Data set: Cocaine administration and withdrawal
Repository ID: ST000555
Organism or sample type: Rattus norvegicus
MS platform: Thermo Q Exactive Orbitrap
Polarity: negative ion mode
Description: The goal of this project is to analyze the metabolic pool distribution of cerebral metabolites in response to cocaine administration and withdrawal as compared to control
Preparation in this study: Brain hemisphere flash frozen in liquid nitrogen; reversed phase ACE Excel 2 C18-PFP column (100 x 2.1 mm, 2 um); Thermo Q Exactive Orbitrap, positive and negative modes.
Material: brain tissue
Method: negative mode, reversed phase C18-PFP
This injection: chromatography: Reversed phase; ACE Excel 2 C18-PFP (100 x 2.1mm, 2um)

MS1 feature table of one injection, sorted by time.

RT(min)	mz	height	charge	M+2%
1.36	899.4	3.7e5	1	-
1.36	278.1	2.7e5	1	3
1.36	557.0	1.8e5	1	6
1.37	980.5	3.4e5	1	-
1.37	318.1	8.4e4	1	9
1.38	521.9	1.3e5	1	6
1.38	438.0	5.1e4	1	13
1.38	194.0	4.4e4	1	-
1.39	243.0	9.8e5	1	2
1.39	133.0	6.9e5	1	-
1.39	111.0	5.8e5	-	-
1.39	486.9	5.3e5	1	4
1.39	377.1	5.5e4	1	-
1.40	374.0	5.1e4	1	-
1.40	130.0	7.9e5	1	-
1.40	393.0	9.8e4	1	10
1.40	179.0	7.3e4	1	-
1.40	423.0	4.6e4	1	9
1.41	462.0	6.4e4	1	7
1.41	553.9	4.9e4	-	-
1.42	310.0	5.5e4	1	6
1.42	218.1	1.4e6	1	2
1.42	437.0	2.9e5	1	5
1.42	797.3	7.2e4	-	-
1.44	232.1	6.1e4	1	6
1.44	257.1	4.5e4	1	-
1.45	204.0	4.4e4	1	-
1.45	501.2	4.0e4	1	-
1.46	384.1	9.1e4	1	-
1.46	247.1	9.8e4	1	7
1.49	443.2	2.2e5	1	5
1.49	314.1	6.9e4	1	-
1.49	216.0	4.1e4	1	-
1.52	811.1	5.9e4	1	12
1.53	405.2	2.7e5	1	4
1.53	673.1	1.5e5	1	9
1.54	267.1	2.6e6	1	2
1.54	535.0	4.4e5	1	6
1.54	802.8	3.0e5	1	7
1.54	275.2	1.1e5	1	5
1.54	135.0	6.3e4	1	-
1.54	208.0	3.9e4	1	-
1.56	429.1	1.3e5	1	3
1.56	697.0	5.6e4	1	12
1.56	283.1	1.4e5	-	-
1.57	380.2	1.6e5	1	3
1.58	170.1	7.3e4	-	-
1.59	282.1	8.4e5	-	-
1.59	565.0	9.3e4	1	-
1.59	412.1	8.1e4	1	12
1.59	203.0	7.4e4	1	8
1.59	847.9	6.8e4	1	17
1.63	344.0	4.6e4	1	-
1.64	274.1	9.0e4	1	4
1.65	210.0	1.5e5	1	2
1.65	192.1	4.6e4	1	-
1.67	176.0	5.1e4	1	3
1.69	369.1	1.9e5	1	3
1.70	238.1	8.2e4	1	-
1.71	854.2	3.7e4	1	14
1.72	410.1	6.0e4	-	-
1.74	416.2	9.6e4	1	11
1.74	267.1	6.6e4	1	9
1.74	208.1	5.7e4	1	-
1.74	279.1	5.1e4	1	-
1.76	426.2	6.0e4	1	-
1.78	369.2	2.4e5	1	3
1.78	661.8	4.4e4	1	-
1.78	292.1	6.8e5	1	2
1.78	585.0	6.6e5	1	6
1.78	207.0	1.4e5	-	-
1.78	584.4	6.2e4	-	-
1.78	202.1	5.9e4	1	-
1.80	281.2	5.0e4	1	-
1.81	233.0	4.4e5	1	7
1.81	243.1	5.5e4	1	-
1.84	296.1	9.5e4	1	-
1.84	364.2	7.3e4	1	8
1.87	411.2	8.5e4	1	-
1.88	453.2	1.0e5	1	5
1.88	499.2	4.8e4	1	9
1.89	172.1	9.7e5	1	2
1.90	171.2	8.2e4	-	-
1.90	218.1	4.4e4	1	20
1.90	249.1	3.9e4	1	-
1.91	188.1	5.9e4	1	-
1.91	549.1	5.3e4	1	-
1.92	164.0	1.4e6	1	1
1.92	328.9	7.4e4	1	-
1.92	369.1	6.9e4	1	9
1.93	368.2	5.3e4	-	-
1.94	274.1	7.1e5	1	6
1.95	217.0	5.7e4	-	-
1.96	222.0	8.8e4	1	-
1.97	266.0	5.4e4	1	9
1.97	134.0	3.8e4	-	-
2.01	345.1	8.2e4	1	8
2.02	313.1	4.2e4	1	-
2.04	173.0	1.2e5	1	16
2.04	235.1	8.3e4	-	-
